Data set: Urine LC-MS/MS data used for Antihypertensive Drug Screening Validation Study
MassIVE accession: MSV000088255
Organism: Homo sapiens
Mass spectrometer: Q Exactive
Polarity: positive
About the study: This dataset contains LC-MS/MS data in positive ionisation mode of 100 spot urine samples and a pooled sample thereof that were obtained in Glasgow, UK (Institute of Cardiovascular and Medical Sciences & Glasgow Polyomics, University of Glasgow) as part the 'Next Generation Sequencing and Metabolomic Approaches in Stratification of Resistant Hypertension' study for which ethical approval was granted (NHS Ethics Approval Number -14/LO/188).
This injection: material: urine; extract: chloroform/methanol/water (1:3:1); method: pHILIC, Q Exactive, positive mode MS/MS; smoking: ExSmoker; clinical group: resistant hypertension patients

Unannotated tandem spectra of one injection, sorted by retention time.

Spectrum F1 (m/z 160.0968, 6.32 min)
strong (>30%): 160.0968 142.0865 100.0755 98.0602
medium (5-30%): 124.0762 98.0962 86.0597 70.0650 69.0336 56.0497
weak (<5%): 72.0810

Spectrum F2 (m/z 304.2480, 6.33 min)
strong (>30%): 111.1163 85.0285 69.0700
medium (5-30%): 199.1690 130.0656 91.0542 55.0547 53.0026

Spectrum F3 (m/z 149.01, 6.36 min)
strong (>30%): 125.9975 62.9293
medium (5-30%): 149.0138 121.9667
weak (<5%): 73.0649

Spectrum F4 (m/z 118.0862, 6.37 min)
strong (>30%): 118.0860 100.0755 76.0754 58.0656
medium (5-30%): 72.0445 59.0730

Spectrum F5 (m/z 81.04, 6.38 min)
strong (>30%): 54.0343 53.9977

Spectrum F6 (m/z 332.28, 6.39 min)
strong (>30%): 91.0543
medium (5-30%): 244.1323 85.0286 58.0655

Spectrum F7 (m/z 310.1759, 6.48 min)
strong (>30%): 130.0502 91.0543 84.0445
medium (5-30%): 265.1160 248.0908 247.1084 147.0769 136.0755 129.0655 83.0601
weak (<5%): 85.0287

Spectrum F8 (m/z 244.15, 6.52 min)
strong (>30%): 85.0285
medium (5-30%): 185.0815
weak (<5%): 83.0492

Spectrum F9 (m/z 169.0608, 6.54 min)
strong (>30%): 123.0548
medium (5-30%): 169.0600 125.0706 100.0755 97.0757 96.0684 95.0602 54.0343
weak (<5%): 105.0365 68.0497

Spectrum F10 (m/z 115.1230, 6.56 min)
strong (>30%): 72.0811 55.0548
medium (5-30%): 115.1235 98.0960 74.0965 57.0575

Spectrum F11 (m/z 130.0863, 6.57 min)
strong (>30%): 130.0868 112.0758 84.0811
medium (5-30%): 95.0495 73.0283 58.0656

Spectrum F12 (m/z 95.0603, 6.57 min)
strong (>30%): 54.0343 53.9978
medium (5-30%): 95.0600

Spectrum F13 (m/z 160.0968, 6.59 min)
strong (>30%): 160.0967 142.0865 100.0754 98.0961 98.0601
medium (5-30%): 124.0762 86.0596 72.0804 70.0650 69.0334 56.0497
weak (<5%): 101.0597 96.0809 55.0546

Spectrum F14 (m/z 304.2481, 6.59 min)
strong (>30%): 111.1163 69.0699
medium (5-30%): 199.1713 130.0656 91.0542 85.0285 55.0547 53.0026

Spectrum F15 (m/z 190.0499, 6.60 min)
strong (>30%): 190.0508 162.0549
medium (5-30%): 134.0595 116.0497 89.0389 86.0596

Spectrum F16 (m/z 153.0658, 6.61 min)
strong (>30%): 153.0668 92.0498
medium (5-30%): 126.0553 110.0596 108.0445 96.0448 80.0492 53.0389
weak (<5%): 136.0393 122.0229 95.0126 84.0444 82.0652 78.0337 67.0419 65.0386

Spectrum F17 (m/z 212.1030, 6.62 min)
strong (>30%): 124.0867
medium (5-30%): 194.0931 170.0927 166.0973 123.0109 115.0392 109.0763 97.0759 96.0684 90.0913 83.0600 81.0446 72.0811 68.0496 58.0655 56.0498
weak (<5%): 194.9965 168.0700

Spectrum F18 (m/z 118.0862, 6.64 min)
strong (>30%): 118.0859 100.0753 76.0759 58.0655
medium (5-30%): 72.0444 59.0731

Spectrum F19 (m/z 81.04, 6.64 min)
strong (>30%): 54.0343 53.9977

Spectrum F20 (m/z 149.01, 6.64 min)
strong (>30%): 125.9976 62.9294
medium (5-30%): 149.0138 121.9667

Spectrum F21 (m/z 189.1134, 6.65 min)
strong (>30%): 189.1127 148.0867 107.0604 66.0341
medium (5-30%): 106.9040

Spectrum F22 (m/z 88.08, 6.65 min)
strong (>30%): 70.0650

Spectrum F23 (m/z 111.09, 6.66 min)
strong (>30%): 111.0918
medium (5-30%): 70.0654 69.0699
weak (<5%): 83.0599

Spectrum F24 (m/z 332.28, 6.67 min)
strong (>30%): 91.0545
medium (5-30%): 244.1321 58.0651 52.0587

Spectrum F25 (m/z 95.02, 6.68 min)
strong (>30%): 54.0343 53.9978

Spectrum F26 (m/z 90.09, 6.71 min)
strong (>30%): 90.0914 72.0811
medium (5-30%): 70.0649
weak (<5%): 55.0543

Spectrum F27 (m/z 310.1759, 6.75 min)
strong (>30%): 130.0502 91.0544 84.0445
medium (5-30%): 265.1202 248.0905 147.0768 136.0754 129.0654 85.0286 83.0600 56.0498
weak (<5%): 247.1075

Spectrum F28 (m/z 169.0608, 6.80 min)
strong (>30%): 123.0548
medium (5-30%): 169.0598 125.0706 100.0755 97.0757 96.0685 95.0601 54.0343
weak (<5%): 81.0446

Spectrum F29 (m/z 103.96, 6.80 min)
strong (>30%): 62.0602
medium (5-30%): 86.0604 60.0809 58.0655

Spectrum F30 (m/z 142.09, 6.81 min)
strong (>30%): 142.0865 96.0808 68.0496
medium (5-30%): 127.0628 100.0754

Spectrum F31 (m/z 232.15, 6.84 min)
strong (>30%): 232.1529 85.0286
medium (5-30%): 173.0816

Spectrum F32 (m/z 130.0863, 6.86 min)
strong (>30%): 130.0866 112.0758 84.0810
medium (5-30%): 73.0283 58.0657

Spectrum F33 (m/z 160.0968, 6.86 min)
strong (>30%): 160.0966 142.0866 100.0755 98.0962 98.0602 70.0650
medium (5-30%): 124.0763 101.0598 96.0809 86.0596 72.0810 69.0335 56.0498

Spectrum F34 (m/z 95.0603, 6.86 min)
strong (>30%): 54.0343 53.9978
medium (5-30%): 95.0601

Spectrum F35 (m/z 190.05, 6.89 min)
strong (>30%): 190.0509 162.0549
medium (5-30%): 134.0596 116.0497 108.0634 89.0388 86.0595

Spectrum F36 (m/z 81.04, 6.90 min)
strong (>30%): 54.0343 53.9977

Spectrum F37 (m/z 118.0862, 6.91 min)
strong (>30%): 118.0859 100.0754 76.0754 58.0656
medium (5-30%): 59.0731

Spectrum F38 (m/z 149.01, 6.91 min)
strong (>30%): 125.9976 62.9294
medium (5-30%): 121.9666

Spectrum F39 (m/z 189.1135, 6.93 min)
strong (>30%): 189.1129 148.0870 107.0605 66.0341

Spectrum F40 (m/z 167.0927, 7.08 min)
strong (>30%): 167.0927 139.0983 122.0715 81.0447
medium (5-30%): 86.0597 54.0342

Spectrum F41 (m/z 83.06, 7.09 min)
strong (>30%): 83.0606
medium (5-30%): 64.0253 56.8937 56.0497 55.0542

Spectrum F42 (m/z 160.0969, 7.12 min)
strong (>30%): 160.0967 142.0865 100.0755 98.0602 70.0650
medium (5-30%): 124.0762 98.0961 96.0809 86.0598 69.0336 57.0336
weak (<5%): 112.0757 72.0804 68.0496

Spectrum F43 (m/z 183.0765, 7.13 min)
strong (>30%): 183.0773 123.0547
medium (5-30%): 124.0761 122.0471 107.0603 100.0753 96.0682 96.0443 95.0600
weak (<5%): 68.0495 54.0342

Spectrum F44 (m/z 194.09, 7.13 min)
strong (>30%): 153.0648
medium (5-30%): 136.0392 126.0552 110.0596
weak (<5%): 96.0442

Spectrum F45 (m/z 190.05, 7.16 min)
strong (>30%): 190.0509 162.0549 86.0597
medium (5-30%): 145.0972 130.0865 128.0711 120.0814 116.0496 89.0387 84.0810
weak (<5%): 85.0285

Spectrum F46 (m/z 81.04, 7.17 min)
strong (>30%): 54.0343 53.9977

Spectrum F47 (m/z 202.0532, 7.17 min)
strong (>30%): 202.0521 123.0676 94.0649
medium (5-30%): 138.0554 95.0732 80.0497

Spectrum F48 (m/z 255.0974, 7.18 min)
strong (>30%): 130.0501 109.0288 84.0445 81.0336
medium (5-30%): 150.0915 141.0542 126.0552 84.0810 56.0498 53.0390
weak (<5%): 213.1250 129.0654

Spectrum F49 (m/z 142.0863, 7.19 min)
strong (>30%): 142.0865 96.0809 68.0497
medium (5-30%): 101.0790 100.0755 56.0499
weak (<5%): 82.0652 55.0546

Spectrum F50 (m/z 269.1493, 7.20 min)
strong (>30%): 269.1495 169.1331 100.0754
medium (5-30%): 72.0445 58.0655
weak (<5%): 84.0808

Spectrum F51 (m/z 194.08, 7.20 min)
strong (>30%): 153.0666
medium (5-30%): 136.0392 126.0552 110.0596
weak (<5%): 96.0441

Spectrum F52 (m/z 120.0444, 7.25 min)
strong (>30%): 120.0440 92.0497 65.0388

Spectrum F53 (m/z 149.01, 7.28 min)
strong (>30%): 125.9975 62.9293
medium (5-30%): 121.9667 90.0434 59.0493

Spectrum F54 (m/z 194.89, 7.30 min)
strong (>30%): 120.0439 92.0496
medium (5-30%): 65.0386

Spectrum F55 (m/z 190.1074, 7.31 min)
strong (>30%): 190.1071 162.0546 130.0865 86.0602 85.0284 84.0808
medium (5-30%): 172.0964 158.0643 148.0971 144.1390 144.1029 120.0801 116.0497 102.0909 89.0380 88.0753 85.0651 60.0447

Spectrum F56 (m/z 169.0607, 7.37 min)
strong (>30%): 123.0548
medium (5-30%): 169.0600 125.0705 97.0757 96.0683 95.0601 54.0343
weak (<5%): 68.0496

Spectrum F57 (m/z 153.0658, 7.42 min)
strong (>30%): 153.0667
medium (5-30%): 126.0554 110.0598 96.0444
weak (<5%): 136.0393 122.0242 108.0442 92.0498 84.0444 82.0652 80.0491 78.0337 67.0419 65.0386 53.0389

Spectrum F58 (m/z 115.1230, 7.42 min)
strong (>30%): 72.0811 55.0548
medium (5-30%): 74.0964 57.0574
weak (<5%): 115.1234

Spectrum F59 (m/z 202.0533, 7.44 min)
strong (>30%): 202.0522 123.0677 94.0649
medium (5-30%): 184.0420 139.0455 138.0555 95.0732 80.0498

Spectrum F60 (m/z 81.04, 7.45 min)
strong (>30%): 54.0343 53.9978

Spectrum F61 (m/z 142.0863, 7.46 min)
strong (>30%): 142.0866 96.0810 68.0498
medium (5-30%): 100.0756 56.0499

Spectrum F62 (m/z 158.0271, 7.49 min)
strong (>30%): 158.0267 113.0294
medium (5-30%): 112.0218 98.0602 70.0650
weak (<5%): 140.0711 140.0164 112.0757 85.0107 84.0444 70.9949

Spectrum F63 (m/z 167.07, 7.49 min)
strong (>30%): 85.0649
medium (5-30%): 167.0721 149.0624 121.0757 67.0543 57.0700 57.0337

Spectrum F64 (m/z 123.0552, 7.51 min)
strong (>30%): 123.0548 95.0602
medium (5-30%): 96.0445 68.0497 55.0179 54.0343

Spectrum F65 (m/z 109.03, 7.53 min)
strong (>30%): 109.0319 65.0059 62.9900
weak (<5%): 91.0214

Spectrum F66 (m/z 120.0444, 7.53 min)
strong (>30%): 120.0440 92.0497 65.0388
medium (5-30%): 110.0597

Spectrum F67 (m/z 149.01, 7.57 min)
strong (>30%): 125.9977 62.9294
medium (5-30%): 121.9667 85.0479 73.0649
weak (<5%): 85.0650

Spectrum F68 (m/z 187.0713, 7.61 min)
strong (>30%): 187.0723 169.0601 141.0655 125.0706 123.0547 97.0757 96.0684 95.0601
medium (5-30%): 142.0865 129.9953 84.0446 81.0448 68.0497

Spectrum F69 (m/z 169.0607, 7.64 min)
strong (>30%): 123.0548
medium (5-30%): 169.0599 125.0705 97.0757 96.0683 95.0601 54.0343
weak (<5%): 81.0448

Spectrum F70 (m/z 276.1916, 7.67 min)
strong (>30%): 126.0915 85.0286 84.0809 73.0650
medium (5-30%): 231.1334 217.1078 213.1244 189.1237 145.0493 60.0810
weak (<5%): 69.0699 55.0546

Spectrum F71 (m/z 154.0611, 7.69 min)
strong (>30%): 154.0612 136.0499 112.0500 95.0241 68.0131
medium (5-30%): 69.0451
weak (<5%): 52.0185

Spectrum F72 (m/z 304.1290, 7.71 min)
strong (>30%): 130.0657
medium (5-30%): 147.0768 111.1165 103.0546 84.0445 69.0701
weak (<5%): 158.0605 129.0655 91.0544

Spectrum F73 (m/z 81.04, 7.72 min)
strong (>30%): 54.0343 53.9978

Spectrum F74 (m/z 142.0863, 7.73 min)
strong (>30%): 142.0866 96.0810 68.0498
medium (5-30%): 56.0499
weak (<5%): 114.0553
